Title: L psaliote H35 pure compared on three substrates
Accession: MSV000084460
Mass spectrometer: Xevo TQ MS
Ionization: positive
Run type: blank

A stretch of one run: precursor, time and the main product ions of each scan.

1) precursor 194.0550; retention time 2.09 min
- >50%: 135.043
- 20-50%: 107.050 155.027
- 5-20%: 72.937 85.947 113.967 136.050 136.980 157.008 180.093

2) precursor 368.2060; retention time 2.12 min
- >50%: 283.901 327.083
- 20-50%: 197.871 214.884 242.832 266.865 267.001 303.195 310.927 355.065

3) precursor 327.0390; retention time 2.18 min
- >50%: 172.861 195.918 195.936 246.866 312.216
- 20-50%: 137.963 220.272 269.191 281.126 312.168

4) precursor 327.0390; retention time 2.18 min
- >50%: 195.930 219.050 271.144 292.928 293.889 312.170
- 20-50%: 172.858 225.146 229.106 246.860

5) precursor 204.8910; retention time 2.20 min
- >50%: 138.968 146.971 164.976 166.958 182.990
- 20-50%: 111.865 119.054 162.999 164.988 201.887

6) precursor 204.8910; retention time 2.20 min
- >50%: 166.958
- 20-50%: 146.966 163.002 164.976 164.987
- 5-20%: 117.997 119.052 138.971 189.114 190.986

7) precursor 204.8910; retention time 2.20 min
- >50%: 166.959
- 20-50%: 146.970 147.970 163.001 164.972 164.984
- 5-20%: 116.993 138.965 156.975 184.974

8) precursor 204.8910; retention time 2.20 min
- >50%: 138.965 166.958
- 20-50%: 120.961 146.965 162.082 163.003 164.978 164.987 168.943
- 5-20%: 159.118

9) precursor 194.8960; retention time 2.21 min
- >50%: 106.994 116.978 158.003
- 20-50%: 135.044
- 5-20%: 72.987 78.997 113.967 136.044 157.003 157.994

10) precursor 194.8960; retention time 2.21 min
- >50%: 106.993 116.976
- 20-50%: 113.963 158.003
- 5-20%: 72.987 78.997 135.046
- <5%: 72.936 136.970 138.964

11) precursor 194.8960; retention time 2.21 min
- >50%: 116.977
- 20-50%: 106.993 158.005
- 5-20%: 72.940 78.999 81.076 113.965 135.048 138.964 155.030

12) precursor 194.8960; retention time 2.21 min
- >50%: 116.975 158.003
- 20-50%: 106.993
- 5-20%: 72.937 72.987 78.999 113.962 118.975 135.045 158.015

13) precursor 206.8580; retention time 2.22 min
- >50%: 138.964 166.950 166.965
- 20-50%: 82.050 128.950 150.054 164.984 169.047 183.082 191.988

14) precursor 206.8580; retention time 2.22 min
- >50%: 166.959
- 20-50%: 168.957 184.969
- 5-20%: 96.965 121.076 121.983 138.962 187.057 188.047 189.090

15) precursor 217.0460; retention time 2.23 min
- >50%: 95.900 133.928
- 20-50%: 131.003 131.033 162.176 175.053 175.078 183.122 196.850 201.042

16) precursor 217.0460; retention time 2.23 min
- >50%: 133.926 201.051
- 20-50%: 96.939 159.027 160.001 173.045 175.064 176.119 199.013 205.089

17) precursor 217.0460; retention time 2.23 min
- >50%: 133.926
- 20-50%: 96.961 133.936 178.013 201.041
- 5-20%: 105.008 142.066 157.105 160.000 178.957

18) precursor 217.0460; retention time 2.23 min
- >50%: 129.022 133.929 134.967 135.927 141.009 159.028 177.131 179.995 183.057 201.041

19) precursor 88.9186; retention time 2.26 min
- >50%: 53.106 62.402 63.860 70.317 76.621 78.752
- 20-50%: 53.864 63.004 76.459 80.048

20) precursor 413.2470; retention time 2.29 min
- >50%: 260.836 292.930 338.925 349.059 351.071 353.228 355.243 373.254 398.252
- 20-50%: 396.265

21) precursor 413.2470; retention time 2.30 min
- >50%: 338.926 353.222 355.243 357.800 379.262 395.062
- 20-50%: 334.840 357.218 372.169 396.273

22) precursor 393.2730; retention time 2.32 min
- >50%: 56.077 95.109 100.911 111.069 149.023 184.882 255.207 338.925 349.203 356.240

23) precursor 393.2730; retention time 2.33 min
- >50%: 313.206 338.935
- 20-50%: 257.129 263.159 322.719 329.924 347.095 349.064 350.883
- 5-20%: 251.086

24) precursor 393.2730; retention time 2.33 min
- >50%: 281.173 292.918 326.001 330.048 338.926 349.055
- 20-50%: 276.878 313.177 313.198 355.896

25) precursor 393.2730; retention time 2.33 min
- >50%: 338.924
- 20-50%: 209.074 311.185 313.201 313.824 349.054 350.056 353.186 356.229 361.207

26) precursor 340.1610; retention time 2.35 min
- >50%: 52.024 198.823 255.016 256.114 261.011 278.919 281.913 283.147 285.161 286.335

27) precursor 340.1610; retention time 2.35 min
- >50%: 254.104 276.133 278.864 301.076
- 20-50%: 201.916 223.876 234.858 257.139 293.090 298.190

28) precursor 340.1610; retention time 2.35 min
- >50%: 186.919 217.086 256.876 302.222
- 20-50%: 156.103 230.907 295.139 298.158 301.076 302.078

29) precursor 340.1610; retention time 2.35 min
- >50%: 137.969 241.937 243.921 283.131 283.949 301.080 302.080 305.054
- 20-50%: 170.877 302.980

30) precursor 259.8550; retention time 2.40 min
- >50%: 204.950
- 20-50%: 133.002
- 5-20%: 53.941 107.086 160.953 160.962 177.038 179.894 222.957 228.070

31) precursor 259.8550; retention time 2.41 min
- >50%: 133.002 204.950
- 20-50%: 149.934 160.960 222.961
- 5-20%: 160.912 196.935 215.063 225.075 243.122

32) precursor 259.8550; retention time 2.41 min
- >50%: 132.999 160.964 204.950
- 20-50%: 60.005 133.007 180.988 217.961 219.041
- 5-20%: 242.132 243.102

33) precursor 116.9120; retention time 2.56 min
- >50%: 115.058

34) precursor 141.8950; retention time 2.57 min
- >50%: 102.014
- 20-50%: 60.987
- 5-20%: 120.024
- <5%: 103.020

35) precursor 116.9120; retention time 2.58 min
- >50%: 60.990 91.053 102.012 102.108 115.057
- 20-50%: 77.044

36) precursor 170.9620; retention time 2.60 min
- >50%: 130.008
- 20-50%: 88.981
- 5-20%: 78.998 86.021 96.961 102.015
- <5%: 128.947 129.954 131.012 132.085

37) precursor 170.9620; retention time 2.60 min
- >50%: 130.009
- 20-50%: 88.983
- 5-20%: 78.999 86.019 96.959 112.957 128.952
- <5%: 113.957 115.037

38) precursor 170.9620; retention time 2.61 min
- >50%: 130.008
- 20-50%: 78.999 86.019 88.982
- 5-20%: 96.962
- <5%: 97.004 102.014 158.081

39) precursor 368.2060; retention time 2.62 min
- >50%: 288.962 327.081
- 20-50%: 127.140 157.975 196.899 251.839 268.316 272.931 282.073 283.883

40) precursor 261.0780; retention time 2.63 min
- >50%: 204.951
- 20-50%: 160.962
- 5-20%: 131.010 133.000 170.907 205.906 222.963
- <5%: 178.924 219.023 225.065

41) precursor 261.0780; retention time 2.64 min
- >50%: 204.949
- 20-50%: 160.961 222.961
- 5-20%: 116.973 132.999 220.032
- <5%: 133.008 178.902 178.918 219.078

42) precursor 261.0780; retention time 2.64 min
- >50%: 204.950
- 20-50%: 160.961 222.962
- 5-20%: 178.965
- <5%: 175.056 175.108 178.928 203.106 205.950 217.089

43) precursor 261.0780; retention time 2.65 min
- >50%: 204.952
- 20-50%: 160.960 222.962
- 5-20%: 133.002 175.058
- <5%: 158.009 178.969 180.867 220.931 243.081

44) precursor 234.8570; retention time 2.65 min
- >50%: 176.954 194.953 196.994
- 20-50%: 57.075 132.965 166.959 193.919 194.965 195.932 197.042

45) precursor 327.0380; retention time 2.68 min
- >50%: 189.042 190.114 195.933 197.933
- 20-50%: 98.983 155.000 230.122 245.884 254.937 267.117

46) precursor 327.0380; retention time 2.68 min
- >50%: 195.930 195.960 202.873 312.172
- 20-50%: 222.967 245.983 268.186 285.126 309.162 312.211

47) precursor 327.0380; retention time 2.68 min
- >50%: 195.928 285.135
- 20-50%: 208.960 225.071 235.878 239.894 246.866 247.981 287.985 309.092

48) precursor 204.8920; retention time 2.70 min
- >50%: 166.958
- 20-50%: 81.000 104.868 122.970 138.958 146.973 164.978 165.977 184.967 186.091

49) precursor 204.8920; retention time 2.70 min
- >50%: 166.958
- 20-50%: 84.960 138.967 146.971 163.001
- 5-20%: 94.966 146.033 148.893 148.946 183.022

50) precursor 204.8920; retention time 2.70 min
- >50%: 84.961 138.963 164.977 166.961
- 20-50%: 149.065 163.005 164.990 171.031
- 5-20%: 146.971 165.022

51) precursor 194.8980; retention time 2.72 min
- >50%: 116.978
- 20-50%: 106.992 113.964 158.003
- 5-20%: 53.031 60.989 72.985 155.029 173.038
- <5%: 156.985

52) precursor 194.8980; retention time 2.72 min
- >50%: 116.977
- 20-50%: 106.992 113.965 158.004
- 5-20%: 72.937 72.986 78.996 88.983 138.968 156.973

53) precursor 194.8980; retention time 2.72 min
- >50%: 106.994 116.977
- 20-50%: 113.963 158.005
- 5-20%: 72.938 72.987 112.975 135.043 138.966 155.027

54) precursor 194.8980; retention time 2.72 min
- >50%: 106.995 116.978 158.003
- 20-50%: 113.964
- 5-20%: 72.937 72.988 78.997 136.982 155.026 178.013

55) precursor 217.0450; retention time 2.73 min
- >50%: 133.926
- 20-50%: 72.991 92.901 96.961 97.102 116.867 146.920 201.043 206.965 207.948

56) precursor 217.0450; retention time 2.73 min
- >50%: 92.902 133.926 160.003 178.009 199.014 201.048
- 20-50%: 96.959 96.966 139.046 148.014

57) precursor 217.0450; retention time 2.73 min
- >50%: 92.904 133.927 174.960 178.014 201.046
- 20-50%: 96.962 97.075 133.937 136.928 156.957

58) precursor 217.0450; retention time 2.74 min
- >50%: 92.901 133.928 141.016
- 20-50%: 96.965 134.929 156.977 160.000 178.018 180.001 201.047

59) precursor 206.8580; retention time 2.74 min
- >50%: 138.966 166.960
- 20-50%: 64.018 146.970 150.875 151.036 164.986 184.968 189.988 191.065

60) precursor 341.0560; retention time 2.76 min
- >50%: 237.905 254.928 280.987 301.060 301.084 301.137 302.082 302.974 325.164
- 20-50%: 285.002

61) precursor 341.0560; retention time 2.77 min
- >50%: 199.016 221.887 222.905 248.893 301.061 302.165
- 20-50%: 172.866 237.886 263.908 301.077

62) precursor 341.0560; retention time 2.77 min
- >50%: 165.954 172.865 242.953 301.079
- 20-50%: 121.022 223.884 229.044 241.868 282.929 303.126

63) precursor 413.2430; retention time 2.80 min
- >50%: 338.931 355.247
- 20-50%: 232.992 317.799 334.844 335.934 353.223 387.314 397.283
- 5-20%: 395.052

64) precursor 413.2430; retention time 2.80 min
- >50%: 338.928 353.224
- 20-50%: 188.961 292.924 301.861 311.217 325.835 334.838 355.242 367.066

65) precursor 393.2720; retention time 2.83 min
- >50%: 349.052 354.225
- 20-50%: 116.975 295.897 313.197 343.021 346.767 351.070 355.241 375.258

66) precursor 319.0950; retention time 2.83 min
- >50%: 161.917 189.918 233.900
- 20-50%: 133.921 188.909 197.872 206.914 241.223 261.129 301.009

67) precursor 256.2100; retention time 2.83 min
- >50%: 133.002 199.018 217.148
- 20-50%: 132.902 156.920 168.949 197.039 198.038
- 5-20%: 173.945 198.079

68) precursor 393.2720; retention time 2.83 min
- >50%: 149.025 349.057 354.219
- 20-50%: 234.162 292.921 311.184 333.100 338.929 343.901 349.193

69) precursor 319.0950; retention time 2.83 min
- >50%: 189.912 233.903
- 20-50%: 161.919 176.949 188.901 206.917 230.907 262.967 279.092 300.158

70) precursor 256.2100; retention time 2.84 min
- >50%: 133.000 199.020
- 20-50%: 156.962 168.955 197.042 200.027 214.211 215.049 215.082
- 5-20%: 188.907

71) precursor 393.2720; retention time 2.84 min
- >50%: 125.141 205.917 288.895 288.980 322.878 349.050 354.212 356.245
- 20-50%: 254.871 334.945

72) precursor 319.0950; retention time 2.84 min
- >50%: 233.891 233.904
- 20-50%: 133.926 161.919 179.930 189.913 258.961 261.135 303.140
- 5-20%: 259.868

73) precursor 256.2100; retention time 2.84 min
- >50%: 133.001 197.003 199.009
- 20-50%: 116.972 155.030 174.030 186.958 196.024 196.055 218.006

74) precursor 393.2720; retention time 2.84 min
- >50%: 255.046 277.329 282.911 338.933 347.017 350.956
- 20-50%: 286.857 300.265 310.149 355.862

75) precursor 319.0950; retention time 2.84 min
- >50%: 161.918 233.902
- 20-50%: 174.047 189.913 236.943 277.049 281.051
- 5-20%: 204.917 251.913 303.100

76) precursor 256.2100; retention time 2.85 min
- >50%: 133.000 200.967
- 20-50%: 131.082 148.933 152.937 153.050 168.952 173.956 199.019 217.021

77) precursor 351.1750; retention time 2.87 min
- >50%: 224.199 247.925 292.915 333.113
- 20-50%: 143.080 148.061 223.999 254.876 294.888 333.977

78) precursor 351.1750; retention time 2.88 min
- >50%: 271.145
- 20-50%: 254.867 269.128 282.952 298.275 310.940 314.998
- 5-20%: 219.059 292.920 309.159

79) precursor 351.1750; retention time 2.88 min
- >50%: 271.148 312.171
- 20-50%: 216.962 249.913 250.002 254.877 269.138 292.919 312.201 313.173

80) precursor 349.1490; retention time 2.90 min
- >50%: 61.930 260.022 312.326
- 20-50%: 100.930 131.840 192.022 195.235 292.915 310.216 312.213

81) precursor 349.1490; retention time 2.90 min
- >50%: 264.942 292.923 310.939
- 20-50%: 253.021 260.988 270.141 272.020 282.164 282.876 312.170

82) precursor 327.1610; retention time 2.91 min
- >50%: 195.932
- 20-50%: 89.057 133.084 167.822 172.857 190.852 212.935 237.897 246.865 291.040

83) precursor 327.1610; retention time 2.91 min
- >50%: 195.927 246.864
- 20-50%: 89.062 133.084 172.862 195.942 197.924 242.890 266.868 270.008

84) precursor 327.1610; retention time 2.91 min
- >50%: 177.088 195.931 268.997 292.923
- 20-50%: 128.878 197.928 215.023 246.858 285.135 286.134

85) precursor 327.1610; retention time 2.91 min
- >50%: 172.865 195.932 197.931 202.877 209.889 246.863 285.131 292.928
- 20-50%: 89.062 253.095

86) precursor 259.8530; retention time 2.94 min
- >50%: 204.952
- 20-50%: 133.001 160.961
- 5-20%: 178.921 178.973 181.056 218.014 218.938 222.959
- <5%: 160.907

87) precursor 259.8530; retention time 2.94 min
- >50%: 204.951
- 20-50%: 133.001 160.959 176.996 222.960
- 5-20%: 134.998 160.914 176.924 219.056 223.066

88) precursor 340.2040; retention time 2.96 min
- >50%: 158.039 301.075 322.018
- 20-50%: 120.942 152.063 191.892 222.970 295.001 300.139 303.193

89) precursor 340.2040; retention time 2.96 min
- >50%: 301.076
- 20-50%: 149.022 216.871 259.006 262.968 264.123 281.130 299.139 301.138
- 5-20%: 299.186

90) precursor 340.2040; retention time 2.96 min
- >50%: 301.077
- 20-50%: 135.123 149.014 229.040 260.883 280.984 294.132 299.149 300.187 302.143

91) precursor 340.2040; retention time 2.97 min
- >50%: 236.976 301.072
- 20-50%: 126.991 171.139 217.951 235.931 254.947 257.116 260.863 280.981

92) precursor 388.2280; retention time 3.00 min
- >50%: 89.059 133.086 371.231
- 20-50%: 149.025 276.880 294.893 349.169
- 5-20%: 195.127 239.890 301.042

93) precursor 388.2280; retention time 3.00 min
- >50%: 89.060 133.087
- 20-50%: 276.879 306.977 350.881 370.233 371.217 371.231 372.073 374.301

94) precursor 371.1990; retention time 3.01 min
- >50%: 281.139 314.339 355.061 355.075 367.955
- 20-50%: 217.017 218.862 231.886 308.913 315.030

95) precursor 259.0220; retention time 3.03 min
- >50%: 133.001 171.061 197.042 215.088
- 20-50%: 70.091 125.027 162.971 178.919 199.014 217.053

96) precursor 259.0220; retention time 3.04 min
- >50%: 133.002
- 20-50%: 152.932 153.047 169.046 171.063 197.043 215.086
- 5-20%: 215.056 215.075 241.071

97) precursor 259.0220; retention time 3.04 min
- >50%: 133.002 215.088 241.062
- 20-50%: 127.033 153.050 169.051 171.065 197.043 199.021 215.045

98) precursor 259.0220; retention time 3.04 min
- >50%: 133.001 153.049 215.084
- 20-50%: 145.039 155.021 160.911 169.042 171.063 197.039 199.020

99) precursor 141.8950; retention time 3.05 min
- >50%: 102.014
- 20-50%: 60.987
- 5-20%: 103.955 120.026
- <5%: 103.017

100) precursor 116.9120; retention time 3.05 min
- >50%: 58.067
- 20-50%: 91.054
